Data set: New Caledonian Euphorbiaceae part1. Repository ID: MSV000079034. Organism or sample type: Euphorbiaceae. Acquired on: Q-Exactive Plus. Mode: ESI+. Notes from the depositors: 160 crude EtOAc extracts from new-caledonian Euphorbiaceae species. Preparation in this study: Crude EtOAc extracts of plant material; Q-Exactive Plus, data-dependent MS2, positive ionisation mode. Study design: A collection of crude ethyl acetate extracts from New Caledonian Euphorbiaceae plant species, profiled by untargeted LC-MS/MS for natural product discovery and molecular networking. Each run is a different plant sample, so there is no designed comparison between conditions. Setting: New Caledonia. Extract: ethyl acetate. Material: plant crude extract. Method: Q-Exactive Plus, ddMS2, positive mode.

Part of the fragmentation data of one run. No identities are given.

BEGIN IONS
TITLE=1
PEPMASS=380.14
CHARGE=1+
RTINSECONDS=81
163.075 100
135.080 82
83.050 71
69.034 71
95.050 68
111.044 66
125.060 60
203.070 60
201.091 58
173.096 55
END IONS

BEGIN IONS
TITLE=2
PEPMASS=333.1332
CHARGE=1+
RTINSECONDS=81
241.122 100
269.117 96
201.091 72
287.128 67
173.096 66
149.096 65
175.075 63
315.123 62
213.127 60
185.096 55
END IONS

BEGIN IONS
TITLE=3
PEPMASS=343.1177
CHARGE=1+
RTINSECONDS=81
269.117 100
297.113 90
251.107 88
279.102 77
187.075 69
135.044 67
257.081 63
163.039 63
253.122 58
241.123 58
END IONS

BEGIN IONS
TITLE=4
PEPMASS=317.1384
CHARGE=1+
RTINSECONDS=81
173.096 100
161.096 20
185.096 20
317.138 19
197.096 18
225.091 18
105.070 16
95.050 14
117.070 14
121.065 14
END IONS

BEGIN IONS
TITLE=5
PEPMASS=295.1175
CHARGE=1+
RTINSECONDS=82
295.118 100
149.096 91
137.060 38
109.065 37
187.076 32
203.106 27
201.091 24
177.091 23
161.096 23
191.106 23
END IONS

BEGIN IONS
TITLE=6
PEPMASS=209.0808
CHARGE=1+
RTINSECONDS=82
163.075 100
135.080 82
209.081 54
165.091 45
123.044 36
124.052 32
107.086 31
121.065 30
117.070 26
191.070 22
END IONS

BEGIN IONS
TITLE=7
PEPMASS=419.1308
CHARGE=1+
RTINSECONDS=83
419.131 100
64.165 21
64.169 9
325.582 3
223.448 3
68.241 3
125.268 3
END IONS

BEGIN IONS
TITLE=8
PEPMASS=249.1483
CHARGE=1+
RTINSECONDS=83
127.039 100
249.148 98
231.138 72
123.117 66
161.096 49
145.101 48
203.143 44
149.096 40
219.138 37
105.070 36
END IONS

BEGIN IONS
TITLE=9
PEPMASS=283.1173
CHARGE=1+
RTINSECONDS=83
161.096 100
133.101 85
105.070 38
149.096 28
159.080 25
157.101 24
173.096 21
121.065 20
187.075 18
201.091 18
END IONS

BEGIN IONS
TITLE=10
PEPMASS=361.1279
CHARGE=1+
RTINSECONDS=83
163.075 100
269.118 75
175.076 65
95.049 61
297.112 58
251.106 57
241.122 57
315.122 48
191.070 47
69.034 46
END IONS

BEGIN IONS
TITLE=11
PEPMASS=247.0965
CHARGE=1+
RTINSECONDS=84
187.075 100
201.091 59
173.096 51
157.101 43
159.080 40
183.080 34
145.101 29
229.086 26
247.096 24
142.078 24
END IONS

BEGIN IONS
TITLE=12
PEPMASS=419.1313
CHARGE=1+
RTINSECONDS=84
419.131 100
389.120 2
375.103 2
377.119 1
193.047 1
401.122 1
229.770 1
402.126 1
316.142 1
338.244 1
END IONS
